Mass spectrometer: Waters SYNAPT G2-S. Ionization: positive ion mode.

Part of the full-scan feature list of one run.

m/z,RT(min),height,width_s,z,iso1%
582.3035,5.49,2.1e3,47,-,-
640.3279,5.49,2.0e3,26,-,-
528.7647,5.49,2.0e3,33,-,-
706.3182,5.49,1.7e3,51,-,-
602.3063,5.49,1.3e3,43,-,-
516.2644,5.49,1.2e3,26,-,-
497.2307,5.49,1.0e3,25,-,-
321.9776,5.58,3.5e3,12,-,-
208.9433,5.58,1.7e3,227,-,-
521.2660,5.58,1.5e3,81,-,-
539.2714,5.58,1.2e3,42,-,-
708.8418,5.58,1.2e3,33,-,-
468.2742,5.58,1.2e3,25,-,-
615.3017,5.58,1.1e3,38,-,-
405.6118,5.64,5.6e3,25,-,-
530.2702,5.64,4.7e3,21,-,-
529.2617,5.64,2.5e3,21,-,-
421.2158,5.64,2.0e3,59,-,-
593.2925,5.64,1.1e3,47,-,-
220.9339,5.64,8.8e2,63,-,-
540.2783,5.72,7.1e3,17,2,53
492.1448,5.72,6.7e3,17,-,-
496.2551,5.72,3.5e3,38,-,-
425.2250,5.72,2.6e3,22,-,-
584.2418,5.72,1.8e3,17,-,-
581.2994,5.72,1.5e3,25,-,-
548.2720,5.72,1.4e3,38,-,-
643.2842,5.72,1.2e3,35,-,-
665.3218,5.72,1.1e3,21,-,-
537.2796,5.72,1.0e3,33,-,-
683.3163,5.72,9.9e2,38,-,-
520.2797,5.78,4.8e3,16,-,-
603.4486,5.78,3.3e3,50,-,-
503.2554,5.78,1.8e3,43,1,40
508.1048,5.78,1.5e3,63,-,-
673.3282,5.78,9.9e2,30,-,-
596.2999,5.78,9.1e2,38,-,-
494.0162,5.87,5.3e3,16,-,-
572.2768,5.87,3.2e3,21,-,-
658.3477,5.87,2.8e3,46,-,-
